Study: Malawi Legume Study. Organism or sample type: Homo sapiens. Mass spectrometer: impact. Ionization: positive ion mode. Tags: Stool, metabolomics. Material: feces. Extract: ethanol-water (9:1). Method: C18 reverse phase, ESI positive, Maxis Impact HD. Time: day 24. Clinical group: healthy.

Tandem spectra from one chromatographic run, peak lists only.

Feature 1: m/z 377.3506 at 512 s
mz | abundance (%)
99.111 | 6.40
138.077 | 5.87
139.091 | 9.60
226.950 | 5.60
280.863 | 5.60
306.883 | 5.33
308.849 | 6.93
375.222 | 12.00
375.369 | 7.20
377.351 | 100.00

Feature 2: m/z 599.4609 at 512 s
mz | abundance (%)
167.170 | 6.97
226.955 | 6.54
267.129 | 6.32
284.820 | 9.80
304.260 | 13.29
319.223 | 15.91
382.752 | 6.32
383.019 | 7.41
584.497 | 8.06
599.465 | 100.00

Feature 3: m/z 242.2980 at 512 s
mz | abundance (%)
85.102 | 56.52
99.117 | 39.13
184.888 | 100.00
215.117 | 28.99
216.056 | 27.54
232.876 | 34.78

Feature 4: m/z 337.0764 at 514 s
mz | abundance (%)
80.949 | 100.00
82.950 | 83.79
83.087 | 51.36
117.965 | 89.17
153.045 | 67.57
184.889 | 59.47
209.069 | 54.08
211.025 | 48.67
328.186 | 64.85
335.196 | 89.17

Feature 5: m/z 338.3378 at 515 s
mz | abundance (%)
81.069 | 100.00
86.056 | 94.90
121.102 | 66.68
164.859 | 58.96
179.109 | 84.60
256.267 | 48.71
282.077 | 61.53
290.884 | 84.60

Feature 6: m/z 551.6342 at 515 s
mz | abundance (%)
158.975 | 10.77
184.888 | 14.62
252.864 | 11.54
295.291 | 10.77
341.203 | 10.00
344.944 | 10.00
386.753 | 13.46
549.273 | 12.69
549.453 | 24.61
551.633 | 100.00

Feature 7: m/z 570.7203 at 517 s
mz | abundance (%)
115.066 | 13.90
200.945 | 11.26
283.288 | 13.90
300.299 | 16.88
362.811 | 12.92
483.820 | 10.60
509.260 | 10.93
568.563 | 13.90
568.600 | 19.87
570.726 | 100.00

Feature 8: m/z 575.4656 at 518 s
mz | abundance (%)
215.166 | 5.01
293.207 | 4.15
295.143 | 4.29
295.215 | 7.87
296.224 | 4.43
319.139 | 4.58
342.778 | 6.29
408.756 | 5.44
573.449 | 8.87
575.469 | 100.00

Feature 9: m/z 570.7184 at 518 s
mz | abundance (%)
184.891 | 9.94
200.942 | 7.62
282.282 | 9.60
344.752 | 7.95
354.979 | 9.60
369.986 | 9.27
561.000 | 10.93
567.377 | 12.92
568.568 | 19.20
570.725 | 100.00

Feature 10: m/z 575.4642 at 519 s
mz | abundance (%)
121.117 | 3.50
184.888 | 3.33
295.225 | 12.81
321.241 | 6.83
414.771 | 3.33
488.993 | 3.50
572.059 | 4.18
573.380 | 3.41
573.459 | 4.95
575.466 | 100.00

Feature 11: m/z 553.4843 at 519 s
mz | abundance (%)
93.073 | 8.11
133.100 | 8.55
161.128 | 9.21
211.166 | 8.99
255.231 | 15.58
263.229 | 23.24
281.244 | 26.10
342.779 | 9.43
550.633 | 100.00
551.637 | 57.67

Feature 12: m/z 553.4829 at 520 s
mz | abundance (%)
80.949 | 9.01
111.115 | 7.77
184.890 | 7.63
216.926 | 7.49
263.234 | 22.47
264.243 | 8.04
281.247 | 19.69
550.632 | 100.00
551.579 | 7.49
551.635 | 32.45

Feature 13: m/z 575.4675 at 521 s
mz | abundance (%)
268.303 | 2.60
276.069 | 2.69
321.243 | 11.45
333.389 | 2.69
350.798 | 3.12
437.211 | 3.56
573.380 | 4.51
573.438 | 3.99
573.489 | 3.30
575.462 | 100.00

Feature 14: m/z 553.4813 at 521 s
mz | abundance (%)
80.949 | 6.73
146.111 | 6.37
245.231 | 7.09
263.233 | 12.00
281.245 | 17.27
282.272 | 7.28
284.809 | 10.18
550.636 | 100.00
551.509 | 7.28
551.628 | 57.47

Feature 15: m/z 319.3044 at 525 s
mz | abundance (%)
107.969 | 6.13
121.944 | 6.71
158.967 | 4.41
163.109 | 4.98
184.887 | 23.95
212.100 | 4.79
250.889 | 5.36
252.870 | 6.13
300.873 | 4.02
319.307 | 100.00

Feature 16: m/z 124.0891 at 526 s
mz | abundance (%)
83.060 | 3.55
84.058 | 1.90
115.964 | 1.46
124.087 | 100.00

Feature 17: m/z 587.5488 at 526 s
mz | abundance (%)
80.948 | 13.59
81.032 | 7.43
190.903 | 8.72
225.129 | 8.20
258.882 | 10.00
284.814 | 12.30
299.137 | 10.77
450.235 | 8.46
585.487 | 6.67
587.554 | 100.00

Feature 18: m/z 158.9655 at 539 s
mz | abundance (%)
90.977 | 100.00
108.987 | 4.12
135.967 | 16.08
140.936 | 3.92
141.066 | 5.49

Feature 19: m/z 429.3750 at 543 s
mz | abundance (%)
90.977 | 38.96
149.096 | 11.52
165.085 | 36.28
190.900 | 10.30
191.108 | 11.03
205.123 | 12.50
226.948 | 37.50
427.305 | 28.93
427.348 | 12.26
429.372 | 100.00

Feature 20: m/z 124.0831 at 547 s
mz | abundance (%)
80.040 | 0.93
83.061 | 3.66
100.948 | 1.23
107.061 | 1.01
108.058 | 0.70
116.972 | 0.97
124.087 | 100.00

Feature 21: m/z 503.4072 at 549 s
mz | abundance (%)
90.978 | 66.67
184.887 | 75.94
252.871 | 64.83
294.993 | 55.56
303.225 | 59.27
388.856 | 68.55
389.850 | 68.55
454.749 | 55.56
501.314 | 66.67
501.377 | 100.00

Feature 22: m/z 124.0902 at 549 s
mz | abundance (%)
82.069 | 1.95
83.062 | 3.07
84.060 | 0.87
107.059 | 1.23
124.087 | 100.00

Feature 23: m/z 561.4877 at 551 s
mz | abundance (%)
158.962 | 26.56
226.955 | 13.18
282.274 | 19.38
310.307 | 9.30
333.276 | 9.30
558.010 | 8.53
559.336 | 11.63
559.386 | 8.33
559.518 | 31.79
561.487 | 100.00

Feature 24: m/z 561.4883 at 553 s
mz | abundance (%)
90.978 | 9.61
158.962 | 10.73
226.950 | 27.03
327.345 | 6.58
540.547 | 5.47
559.375 | 11.54
559.468 | 7.69
559.523 | 15.49
559.867 | 6.27
561.488 | 100.00

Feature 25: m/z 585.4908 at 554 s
mz | abundance (%)
80.950 | 47.80
149.095 | 17.53
226.946 | 19.92
250.855 | 19.13
264.266 | 31.86
265.272 | 22.31
284.810 | 21.51
568.520 | 21.91
583.388 | 19.13
585.486 | 100.00

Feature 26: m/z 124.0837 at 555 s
mz | abundance (%)
83.064 | 2.21
84.045 | 0.55
107.089 | 0.65
108.070 | 0.53
124.086 | 100.00

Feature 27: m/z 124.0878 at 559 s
mz | abundance (%)
83.064 | 4.45
84.063 | 1.37
92.948 | 1.14
107.061 | 1.23
124.086 | 100.00

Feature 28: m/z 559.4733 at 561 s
mz | abundance (%)
158.964 | 25.81
226.951 | 15.04
263.232 | 9.29
264.269 | 100.00
279.229 | 19.03
538.523 | 10.33
544.507 | 38.06
545.513 | 18.88
556.537 | 21.68
557.519 | 10.47

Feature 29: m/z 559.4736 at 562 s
mz | abundance (%)
90.979 | 37.35
158.963 | 35.89
226.945 | 35.89
264.268 | 100.00
282.280 | 34.42
333.274 | 35.52
539.527 | 28.56
544.510 | 46.88
556.531 | 63.72
557.527 | 32.59

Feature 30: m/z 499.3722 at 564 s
mz | abundance (%)
90.975 | 9.68
184.890 | 13.55
188.035 | 9.68
226.949 | 10.97
273.179 | 23.88
274.192 | 10.32
381.015 | 9.36
399.255 | 8.71
413.045 | 9.03
499.375 | 100.00

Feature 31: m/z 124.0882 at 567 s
mz | abundance (%)
83.062 | 2.04
84.064 | 0.74
116.971 | 1.25
124.087 | 100.00

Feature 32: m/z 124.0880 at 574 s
mz | abundance (%)
83.062 | 3.59
107.025 | 0.96
107.061 | 1.29
108.045 | 1.39
115.963 | 1.05
116.974 | 1.25
124.086 | 100.00

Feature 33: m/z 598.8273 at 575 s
mz | abundance (%)
91.984 | 8.31
158.962 | 45.85
209.906 | 7.24
226.924 | 20.10
226.951 | 100.00
235.231 | 8.04
343.010 | 7.24
346.784 | 6.97
549.875 | 7.24
596.693 | 7.78

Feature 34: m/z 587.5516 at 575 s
mz | abundance (%)
158.962 | 82.79
169.843 | 57.79
184.886 | 100.00
213.007 | 51.55
216.919 | 89.07
266.260 | 51.55
285.811 | 65.62
311.308 | 60.93
353.764 | 50.00
584.567 | 53.14

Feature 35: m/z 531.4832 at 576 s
mz | abundance (%)
90.978 | 18.91
158.963 | 11.29
190.896 | 2.68
226.949 | 63.87
227.953 | 2.75
256.972 | 2.61
294.940 | 2.96
362.927 | 2.82
529.249 | 5.01
531.487 | 100.00

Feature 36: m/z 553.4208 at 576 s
mz | abundance (%)
216.917 | 4.13
273.174 | 4.03
290.297 | 5.30
325.205 | 8.90
550.265 | 4.45
550.538 | 6.25
550.628 | 100.00
551.335 | 3.60
551.631 | 50.73
553.419 | 29.88

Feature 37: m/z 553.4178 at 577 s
mz | abundance (%)
90.979 | 3.78
216.925 | 8.30
273.173 | 17.99
298.348 | 3.78
325.214 | 21.94
326.211 | 6.57
550.629 | 100.00
551.462 | 3.70
551.630 | 52.98
553.420 | 61.77

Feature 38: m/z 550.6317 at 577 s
mz | abundance (%)
203.123 | 2.83
216.919 | 3.92
251.751 | 2.83
273.179 | 15.33
298.346 | 6.59
325.218 | 10.25
326.213 | 2.83
409.309 | 2.92
548.530 | 2.92
550.627 | 100.00

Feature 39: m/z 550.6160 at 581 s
mz | abundance (%)
210.159 | 25.65
216.920 | 31.62
218.924 | 32.49
273.177 | 25.65
296.329 | 38.46
298.346 | 100.00
299.354 | 32.49
379.890 | 27.36
477.190 | 28.21
547.370 | 32.49

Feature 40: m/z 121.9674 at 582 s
mz | abundance (%)
121.893 | 9.09
121.967 | 100.00
122.095 | 10.49

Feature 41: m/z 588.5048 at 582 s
mz | abundance (%)
130.093 | 8.11
226.950 | 12.66
263.236 | 16.97
309.269 | 9.88
310.302 | 9.37
331.273 | 19.75
458.449 | 9.88
550.957 | 8.86
585.478 | 22.03
588.507 | 100.00

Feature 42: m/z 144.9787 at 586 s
mz | abundance (%)
103.957 | 1.86
121.966 | 100.00
123.963 | 4.28
131.960 | 10.97
144.981 | 33.96

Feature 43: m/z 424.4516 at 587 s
mz | abundance (%)
90.978 | 29.42
133.085 | 11.77
190.027 | 9.12
190.898 | 11.47
230.138 | 7.65
258.962 | 8.53
286.962 | 7.35
307.992 | 9.41
422.228 | 18.53
424.450 | 100.00

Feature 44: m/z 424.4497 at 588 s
mz | abundance (%)
90.978 | 28.37
142.989 | 10.03
172.170 | 12.89
184.888 | 18.33
218.918 | 9.74
219.210 | 9.74
226.949 | 13.18
262.303 | 10.31
268.815 | 10.03
424.447 | 100.00

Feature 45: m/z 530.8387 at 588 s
mz | abundance (%)
90.978 | 33.03
120.988 | 14.82
158.962 | 85.21
184.890 | 10.49
226.950 | 100.00
233.033 | 8.03
292.957 | 9.26
294.935 | 14.20
362.924 | 20.68
363.920 | 10.19

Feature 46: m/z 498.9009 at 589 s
mz | abundance (%)
90.976 | 22.41
158.962 | 41.55
205.017 | 7.06
226.948 | 100.00
280.967 | 7.06
294.944 | 8.81
325.058 | 8.81
362.923 | 15.37
454.958 | 7.06
496.321 | 9.07

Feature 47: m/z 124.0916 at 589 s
mz | abundance (%)
83.064 | 95.91
107.060 | 100.00

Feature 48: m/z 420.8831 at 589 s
mz | abundance (%)
90.979 | 44.34
146.982 | 34.67
158.966 | 33.07
191.105 | 26.61
215.006 | 19.35
216.922 | 67.71
218.916 | 34.67
226.954 | 62.11
321.141 | 100.00
419.161 | 25.80

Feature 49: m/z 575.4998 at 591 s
mz | abundance (%)
200.949 | 11.77
220.936 | 8.67
323.193 | 11.15
333.277 | 12.07
336.889 | 16.41
337.100 | 23.22
392.871 | 10.83
550.995 | 8.98
573.354 | 15.78
575.504 | 100.00

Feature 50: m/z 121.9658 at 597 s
mz | abundance (%)
102.955 | 7.31
121.965 | 100.00

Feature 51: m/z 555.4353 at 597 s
mz | abundance (%)
158.964 | 20.10
216.919 | 30.15
273.180 | 19.34
294.931 | 11.34
327.229 | 39.94
552.638 | 21.13
553.341 | 30.15
553.644 | 15.72
553.851 | 10.83
555.432 | 100.00

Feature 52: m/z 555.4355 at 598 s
mz | abundance (%)
216.918 | 6.93
218.924 | 11.05
226.949 | 24.10
273.177 | 7.10
327.229 | 19.14
420.887 | 8.42
552.641 | 15.34
553.638 | 10.56
553.864 | 6.60
555.438 | 100.00

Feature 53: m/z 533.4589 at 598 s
mz | abundance (%)
90.976 | 38.70
158.962 | 45.36
217.229 | 6.13
226.949 | 100.00
280.258 | 5.78
320.987 | 6.83
326.937 | 5.78
362.911 | 6.30
531.397 | 8.23
533.455 | 41.85

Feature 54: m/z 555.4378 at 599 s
mz | abundance (%)
158.961 | 4.35
226.952 | 5.22
273.177 | 20.56
327.224 | 27.27
352.899 | 6.24
362.920 | 4.43
552.641 | 7.28
553.346 | 4.90
553.857 | 5.30
555.437 | 100.00

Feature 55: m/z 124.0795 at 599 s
mz | abundance (%)
83.063 | 75.52
90.056 | 100.00

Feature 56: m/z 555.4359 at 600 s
mz | abundance (%)
216.917 | 2.01
226.951 | 3.29
273.181 | 12.48
299.190 | 2.65
301.206 | 3.66
327.224 | 32.50
328.232 | 7.13
552.638 | 3.20
553.343 | 4.66
555.437 | 100.00

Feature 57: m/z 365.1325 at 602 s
mz | abundance (%)
89.064 | 9.19
90.978 | 100.00
158.960 | 68.70
205.128 | 10.88
209.076 | 10.88
226.950 | 72.80
227.953 | 13.27
228.941 | 10.21
322.160 | 10.21
365.135 | 59.52

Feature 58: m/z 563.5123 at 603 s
mz | abundance (%)
90.977 | 24.31
158.964 | 39.85
226.947 | 100.00
245.222 | 20.72
263.233 | 29.48
310.312 | 32.29
560.517 | 41.04
561.318 | 28.69
561.391 | 25.91
563.519 | 21.13

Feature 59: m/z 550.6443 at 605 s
mz | abundance (%)
226.951 | 71.83
236.237 | 38.85
243.946 | 27.19
264.265 | 30.10
265.273 | 35.92
273.175 | 27.19
298.353 | 100.00
299.352 | 61.18
534.520 | 57.29
548.481 | 28.17

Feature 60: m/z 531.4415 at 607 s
mz | abundance (%)
90.978 | 21.67
109.101 | 3.27
158.965 | 31.98
226.914 | 7.43
226.950 | 100.00
227.962 | 5.42
256.959 | 4.79
276.004 | 5.16
362.923 | 5.67
531.440 | 26.71

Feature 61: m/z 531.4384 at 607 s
mz | abundance (%)
90.977 | 22.17
122.923 | 3.87
158.962 | 47.92
209.923 | 4.61
226.948 | 100.00
255.965 | 5.51
294.927 | 3.87
312.332 | 5.51
315.188 | 5.51
531.443 | 81.98

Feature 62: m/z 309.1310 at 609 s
mz | abundance (%)
90.977 | 10.95
125.018 | 8.94
132.075 | 8.64
158.944 | 8.36
172.032 | 7.50
247.162 | 8.36
270.278 | 11.24
307.151 | 11.24
307.280 | 9.80
309.129 | 100.00

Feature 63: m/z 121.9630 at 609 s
mz | abundance (%)
95.060 | 7.57
103.957 | 5.22
121.965 | 100.00

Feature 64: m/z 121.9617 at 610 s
mz | abundance (%)
83.059 | 6.11
121.965 | 100.00

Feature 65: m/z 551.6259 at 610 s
mz | abundance (%)
80.942 | 5.41
158.968 | 5.27
281.290 | 4.98
282.272 | 4.39
298.344 | 23.72
347.047 | 4.98
371.988 | 4.24
501.002 | 5.12
506.839 | 5.12
551.630 | 100.00

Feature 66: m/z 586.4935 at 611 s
mz | abundance (%)
90.982 | 10.03
226.951 | 10.66
265.001 | 5.33
303.220 | 7.37
305.245 | 9.72
306.278 | 5.33
352.898 | 5.33
559.863 | 6.27
583.453 | 19.27
586.490 | 100.00

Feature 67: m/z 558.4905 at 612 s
mz | abundance (%)
90.978 | 75.66
149.007 | 41.42
158.971 | 47.14
183.102 | 54.25
216.922 | 78.52
226.951 | 100.00
244.848 | 45.71
284.896 | 42.85
286.868 | 45.71
517.972 | 47.14

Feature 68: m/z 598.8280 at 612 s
mz | abundance (%)
90.977 | 24.84
158.962 | 14.07
200.953 | 8.49
226.948 | 100.00
294.934 | 28.98
325.204 | 8.07
362.923 | 27.73
430.909 | 13.45
596.392 | 13.87
596.610 | 9.31

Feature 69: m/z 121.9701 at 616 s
mz | abundance (%)
95.054 | 100.00

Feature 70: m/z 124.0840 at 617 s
mz | abundance (%)
83.062 | 2.49
84.048 | 1.06
116.971 | 0.68
122.103 | 0.56
124.087 | 100.00

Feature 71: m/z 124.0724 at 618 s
mz | abundance (%)
82.064 | 100.00
83.064 | 66.63

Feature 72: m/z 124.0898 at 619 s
mz | abundance (%)
83.058 | 1.75
124.086 | 100.00

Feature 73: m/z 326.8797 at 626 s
mz | abundance (%)
90.977 | 100.00
103.041 | 4.79
158.962 | 43.31
159.967 | 9.18
162.012 | 4.79
212.030 | 5.99
221.123 | 5.59
259.119 | 7.78
280.904 | 4.59
303.833 | 5.19

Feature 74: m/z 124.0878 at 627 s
mz | abundance (%)
83.061 | 3.68
107.064 | 0.91
124.087 | 100.00

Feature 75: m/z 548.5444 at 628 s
mz | abundance (%)
106.011 | 18.13
158.129 | 20.63
158.961 | 30.62
192.032 | 20.00
226.947 | 25.63
243.939 | 20.00
264.264 | 75.00
298.345 | 79.98
529.546 | 20.63
548.544 | 100.00

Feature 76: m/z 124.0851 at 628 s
mz | abundance (%)
83.062 | 0.80
121.966 | 1.38
124.087 | 100.00
